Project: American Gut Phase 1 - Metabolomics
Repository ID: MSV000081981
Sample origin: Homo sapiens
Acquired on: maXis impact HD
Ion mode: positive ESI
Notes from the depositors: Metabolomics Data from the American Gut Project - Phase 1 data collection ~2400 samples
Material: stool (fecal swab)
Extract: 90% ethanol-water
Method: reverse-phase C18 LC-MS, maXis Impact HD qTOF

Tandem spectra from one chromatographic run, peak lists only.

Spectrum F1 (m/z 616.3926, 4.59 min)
245.9393 2 / 246.9192 2 / 269.9347 2 / 311.9476 3 / 331.9529 2 / 393.9699 3 / 475.9885 2 / 540.0010 3 / 598.3846 4 / 616.3928 100

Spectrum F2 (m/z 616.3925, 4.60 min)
245.9346 3 / 246.9196 3 / 247.9341 4 / 267.9430 4 / 289.9434 6 / 309.9546 3 / 393.9713 4 / 558.0127 3 / 598.3851 5 / 616.3929 100

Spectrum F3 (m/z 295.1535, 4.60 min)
80.9990 100 / 95.0905 72 / 119.0883 48 / 139.0717 65 / 144.0815 63 / 177.1353 59 / 230.1547 89 / 235.0625 59 / 235.1313 52 / 277.1768 61

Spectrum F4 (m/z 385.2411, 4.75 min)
97.0666 13 / 161.0956 14 / 213.1281 16 / 224.1190 12 / 231.1348 13 / 268.1271 13 / 349.2135 12 / 382.7315 14 / 383.1703 64 / 385.2407 100

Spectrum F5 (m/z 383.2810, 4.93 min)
171.1375 100 / 172.1401 11 / 173.1509 3 / 217.1631 1 / 269.0137 1 / 313.2133 1 / 325.2104 1 / 365.2506 8 / 366.2543 4 / 381.2032 3

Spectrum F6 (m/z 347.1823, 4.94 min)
113.0673 7 / 181.2153 10 / 197.1539 5 / 291.2310 7 / 301.1075 7 / 329.3088 5 / 345.1806 8 / 345.2132 7 / 345.2315 7 / 347.1812 100

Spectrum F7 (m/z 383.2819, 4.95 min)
89.0583 2 / 109.1042 2 / 133.0824 2 / 171.1379 100 / 172.1417 12 / 225.0064 2 / 323.1847 1 / 365.2525 10 / 366.2527 3 / 381.1810 4

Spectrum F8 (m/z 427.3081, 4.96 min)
89.0596 1 / 127.1091 1 / 133.0828 2 / 171.1378 100 / 172.1391 9 / 177.1127 2 / 303.2144 1 / 409.2792 12 / 410.2907 4 / 427.3035 1

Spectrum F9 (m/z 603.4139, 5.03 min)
89.0590 5 / 133.0856 5 / 171.1378 100 / 172.1411 12 / 177.1106 3 / 215.1649 2 / 585.3854 19 / 586.3895 6 / 587.3866 2 / 603.4142 21

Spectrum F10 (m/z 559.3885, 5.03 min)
89.0605 4 / 133.0857 7 / 171.1378 100 / 172.1412 10 / 177.1104 2 / 303.2185 1 / 541.3575 18 / 542.3610 7 / 543.3685 1 / 559.3863 11

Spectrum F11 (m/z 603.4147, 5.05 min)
89.0599 6 / 133.0850 7 / 171.1377 100 / 172.1411 11 / 177.1128 3 / 303.2172 2 / 585.3846 28 / 586.3868 8 / 587.3939 2 / 603.4138 23

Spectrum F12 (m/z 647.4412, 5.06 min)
89.0596 7 / 133.0868 8 / 171.1377 100 / 172.1420 11 / 177.1129 2 / 303.2160 1 / 507.2812 2 / 629.4126 14 / 630.4169 6 / 647.4427 23

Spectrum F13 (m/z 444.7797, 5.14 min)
89.0610 30 / 111.0724 9 / 133.0874 24 / 142.0902 10 / 161.0649 11 / 171.1354 100 / 373.2194 11 / 393.2187 14 / 425.3452 13 / 429.1286 13

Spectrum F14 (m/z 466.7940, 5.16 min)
171.1373 100 / 172.1411 15 / 287.1546 16 / 349.0862 9 / 349.9792 10 / 355.1844 9 / 391.1522 18 / 407.1244 10 / 407.1992 10 / 409.1532 9

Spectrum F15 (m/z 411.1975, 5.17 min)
149.1332 15 / 150.1361 8 / 171.1434 14 / 291.1313 7 / 291.1646 9 / 315.1331 8 / 349.1998 8 / 351.1772 12 / 409.2680 9 / 411.1951 100

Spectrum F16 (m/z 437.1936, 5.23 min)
199.0218 14 / 344.1326 11 / 360.0360 10 / 391.1778 10 / 398.8483 13 / 407.1104 16 / 412.1265 17 / 418.1201 10 / 430.1499 15 / 437.1968 100

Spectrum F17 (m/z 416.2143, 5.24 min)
117.0664 4 / 119.0848 100 / 120.0884 21 / 133.0634 8 / 135.0768 10 / 179.1062 5 / 221.1404 4 / 277.0009 4 / 345.2548 4 / 373.1274 5

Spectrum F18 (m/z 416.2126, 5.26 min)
107.0839 12 / 119.0848 100 / 120.0899 15 / 125.0960 4 / 129.0538 6 / 135.0816 18 / 147.0638 5 / 161.1345 8 / 295.1817 4 / 357.1458 5

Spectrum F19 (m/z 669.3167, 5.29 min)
145.1036 6 / 252.1545 7 / 305.1500 6 / 322.1532 6 / 357.1064 8 / 357.1452 100 / 358.1511 23 / 375.1539 10 / 391.1598 8 / 489.3285 11

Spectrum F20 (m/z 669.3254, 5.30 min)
133.0897 14 / 336.1701 9 / 357.1465 100 / 358.1480 23 / 359.1444 14 / 463.2477 7 / 489.3409 13 / 490.3487 7 / 560.0351 7 / 669.3259 11

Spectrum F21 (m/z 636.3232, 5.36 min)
157.1030 61 / 183.1150 60 / 199.1478 100 / 257.1888 75 / 259.1693 72 / 437.2482 65 / 557.3007 92 / 559.2714 86 / 579.2744 90 / 581.2570 81

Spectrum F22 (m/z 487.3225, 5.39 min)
173.1306 15 / 233.1915 10 / 247.1706 13 / 293.2050 20 / 302.1539 12 / 424.1487 17 / 444.1402 19 / 467.1777 11 / 485.3135 14 / 487.3214 100

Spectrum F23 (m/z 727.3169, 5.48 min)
155.0956 16 / 225.1579 38 / 269.1550 14 / 485.2517 17 / 607.2769 27 / 642.9629 16 / 665.3098 18 / 667.2866 44 / 725.3415 62 / 727.3192 100

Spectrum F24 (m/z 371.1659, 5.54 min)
118.0904 7 / 123.1202 8 / 211.1234 8 / 215.1840 7 / 272.9471 8 / 328.2010 16 / 345.2171 14 / 346.2072 11 / 369.2289 10 / 371.1620 100

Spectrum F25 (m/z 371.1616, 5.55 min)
109.1011 8 / 135.1167 9 / 173.0173 6 / 232.0697 7 / 249.1827 6 / 279.2346 6 / 305.3210 13 / 311.2895 7 / 347.2009 7 / 371.1623 100

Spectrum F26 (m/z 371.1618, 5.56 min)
134.0925 5 / 161.1370 6 / 173.1303 5 / 201.0470 6 / 251.1133 5 / 328.2030 15 / 339.0367 5 / 347.2043 7 / 369.3895 6 / 371.1635 100

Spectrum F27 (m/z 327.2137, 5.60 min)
99.0842 5 / 109.1020 3 / 150.9959 3 / 183.0154 3 / 185.0260 6 / 207.1831 6 / 255.1719 3 / 325.1575 4 / 325.2085 5 / 327.2135 100

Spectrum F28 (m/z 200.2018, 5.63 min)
79.0561 7 / 83.0507 6 / 95.0733 5 / 95.0890 7 / 102.0911 5 / 116.1073 5 / 116.9644 5 / 117.1105 5 / 177.1303 6 / 200.2023 100

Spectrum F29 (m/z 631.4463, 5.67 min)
89.0592 7 / 133.0853 5 / 177.1115 3 / 199.1693 100 / 200.1729 14 / 463.2481 2 / 613.4172 9 / 614.4219 6 / 631.4465 17

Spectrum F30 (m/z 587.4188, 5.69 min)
89.0591 4 / 133.0860 8 / 177.1121 2 / 199.1690 100 / 200.1732 14 / 331.2497 2 / 569.3890 19 / 570.3920 7 / 584.2804 2 / 587.4194 17

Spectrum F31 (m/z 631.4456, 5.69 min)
89.0598 5 / 133.0851 5 / 177.1108 3 / 199.1691 100 / 200.1720 12 / 201.1781 1 / 331.2461 1 / 613.4162 16 / 614.4214 4 / 631.4432 19

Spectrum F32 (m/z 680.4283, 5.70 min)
199.1695 4 / 507.2782 4 / 677.4857 1 / 680.4266 100

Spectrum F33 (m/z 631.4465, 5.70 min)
89.0592 5 / 133.0857 6 / 177.1126 3 / 199.1690 100 / 200.1717 11 / 243.1941 2 / 463.2511 2 / 613.4175 13 / 614.4128 4 / 631.4448 21

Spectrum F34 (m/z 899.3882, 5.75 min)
137.0630 9 / 537.2772 10 / 598.3269 10 / 724.4152 9 / 839.3651 13 / 839.4141 10 / 840.3680 10 / 896.4654 18 / 897.4180 17 / 899.3943 100

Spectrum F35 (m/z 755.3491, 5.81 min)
453.2569 13 / 455.2489 17 / 574.2990 15 / 575.2823 13 / 693.3434 32 / 695.3167 18 / 731.3428 11 / 751.3950 13 / 753.3652 58 / 755.3541 100

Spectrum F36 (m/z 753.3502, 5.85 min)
167.0890 79 / 513.2817 94 / 515.2601 83 / 693.3376 100 / 694.3412 68 / 695.3279 68 / 695.3594 95 / 696.3344 80 / 737.7745 71 / 749.4689 77

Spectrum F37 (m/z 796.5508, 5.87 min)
140.0663 5 / 313.2718 5 / 432.3331 6 / 522.3464 5 / 704.4055 5 / 735.3538 8 / 738.3800 6 / 776.0930 5 / 793.4981 8 / 796.5466 100

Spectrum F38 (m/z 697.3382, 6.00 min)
131.0828 10 / 457.2772 10 / 517.2813 12 / 577.3071 11 / 635.3364 13 / 636.3527 13 / 637.3220 38 / 693.4224 17 / 695.3574 36 / 697.3448 100

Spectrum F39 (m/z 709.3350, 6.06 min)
145.1068 14 / 243.1195 15 / 469.2449 15 / 529.2744 21 / 589.3166 15 / 590.2974 19 / 649.3214 42 / 650.3213 15 / 707.4264 37 / 709.3431 100

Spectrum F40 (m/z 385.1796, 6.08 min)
95.9673 6 / 97.1017 6 / 177.1302 6 / 193.0775 6 / 222.1298 8 / 311.2214 6 / 360.2254 10 / 383.1909 14 / 383.2686 9 / 385.1783 100

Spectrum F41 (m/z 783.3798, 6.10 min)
133.0834 22 / 661.3416 14 / 663.3490 15 / 721.3735 14 / 722.3650 10 / 724.3588 13 / 780.5116 9 / 781.4018 79 / 781.4647 12 / 783.3786 100

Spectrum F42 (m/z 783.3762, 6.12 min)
89.0592 12 / 296.2059 13 / 601.3372 13 / 603.3177 15 / 661.3494 19 / 721.3881 35 / 722.3689 12 / 723.3838 23 / 781.4026 57 / 783.3809 100

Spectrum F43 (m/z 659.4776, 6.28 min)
89.0595 5 / 133.0857 6 / 177.1117 2 / 227.2004 100 / 228.2034 14 / 229.2056 1 / 463.2506 2 / 641.4468 11 / 642.4498 4 / 659.4772 19

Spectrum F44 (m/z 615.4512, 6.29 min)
89.0594 5 / 133.0853 5 / 177.1117 3 / 227.2005 100 / 228.2037 14 / 229.2062 2 / 419.2228 1 / 597.4212 12 / 598.4255 4 / 615.4500 14

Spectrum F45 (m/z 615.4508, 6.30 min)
89.0594 5 / 133.0853 5 / 177.1127 3 / 221.1384 1 / 227.2007 100 / 228.2039 15 / 419.2233 2 / 597.4209 20 / 598.4245 6 / 615.4503 21

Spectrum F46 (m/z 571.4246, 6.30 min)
89.0595 4 / 133.0856 5 / 177.1122 2 / 227.2009 100 / 228.2039 15 / 229.2058 1 / 553.3948 15 / 554.3986 5 / 555.4021 1 / 571.4255 9

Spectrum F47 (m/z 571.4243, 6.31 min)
89.0596 4 / 133.0865 5 / 177.1114 2 / 227.2004 100 / 228.2038 15 / 229.2067 2 / 553.3944 16 / 554.3986 5 / 571.4238 10

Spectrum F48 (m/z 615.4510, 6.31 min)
89.0597 5 / 133.0856 5 / 177.1125 2 / 227.2007 100 / 228.2039 16 / 229.2069 1 / 419.2225 1 / 597.4205 14 / 598.4252 4 / 615.4518 15

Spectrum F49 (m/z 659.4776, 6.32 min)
89.0596 5 / 133.0858 6 / 177.1116 2 / 221.1384 1 / 227.2007 100 / 228.2038 16 / 229.2055 1 / 641.4479 13 / 642.4499 4 / 659.4783 20

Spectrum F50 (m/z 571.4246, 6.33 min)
89.0592 3 / 133.0859 5 / 177.1125 2 / 227.2006 100 / 228.2044 14 / 229.2075 2 / 553.3955 15 / 554.3954 5 / 555.4007 1 / 571.4237 9

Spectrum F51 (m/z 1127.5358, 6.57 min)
181.0990 17 / 323.2619 11 / 398.0158 9 / 769.3810 8 / 947.4425 14 / 1067.5273 16 / 1068.5123 19 / 1125.4570 13 / 1125.5450 65 / 1127.5376 100

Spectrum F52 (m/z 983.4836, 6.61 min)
683.3765 11 / 743.4156 15 / 921.4877 7 / 923.4454 7 / 924.4970 7 / 979.4880 7 / 980.4996 11 / 981.4973 57 / 981.6352 7 / 983.4929 100

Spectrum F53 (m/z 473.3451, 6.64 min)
117.0906 8 / 122.0618 5 / 135.0454 5 / 149.1370 5 / 175.1332 7 / 231.2112 7 / 307.1078 6 / 353.2174 5 / 471.3028 6 / 473.3470 100

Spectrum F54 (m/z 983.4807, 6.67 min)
623.3578 7 / 743.4139 8 / 801.4412 8 / 803.4265 13 / 863.4609 12 / 921.4822 9 / 923.4691 15 / 979.4895 6 / 981.5056 40 / 983.4901 100

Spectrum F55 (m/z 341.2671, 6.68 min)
103.0881 7 / 109.1019 5 / 135.1204 7 / 173.0934 5 / 177.1554 6 / 229.1002 6 / 270.2030 5 / 281.2973 7 / 282.2738 5 / 341.2642 100

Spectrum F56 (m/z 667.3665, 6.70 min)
325.2725 12 / 484.3104 6 / 487.3032 7 / 545.3398 5 / 547.3268 19 / 607.3477 23 / 608.3448 13 / 664.4653 5 / 665.3827 16 / 667.3641 100

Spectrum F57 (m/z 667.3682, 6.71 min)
161.1302 7 / 227.1993 12 / 325.2730 8 / 427.2805 10 / 487.3058 10 / 547.3211 14 / 607.3387 20 / 608.3495 10 / 665.3913 23 / 667.3701 100

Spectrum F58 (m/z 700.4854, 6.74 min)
87.0425 15 / 102.0667 12 / 184.0715 27 / 227.2016 86 / 228.2068 11 / 697.3817 45 / 697.4370 41 / 698.3706 29 / 698.4617 11 / 700.4840 100

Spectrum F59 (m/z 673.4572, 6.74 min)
87.0458 4 / 177.1138 4 / 210.1157 3 / 227.2021 5 / 372.2962 4 / 431.3296 4 / 559.3041 4 / 670.4538 6 / 671.3705 3 / 673.4498 100

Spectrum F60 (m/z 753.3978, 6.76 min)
481.7465 7 / 513.3102 9 / 573.3464 13 / 633.3661 10 / 693.3823 24 / 749.4653 21 / 750.4636 18 / 751.4291 31 / 751.4799 15 / 753.4047 100
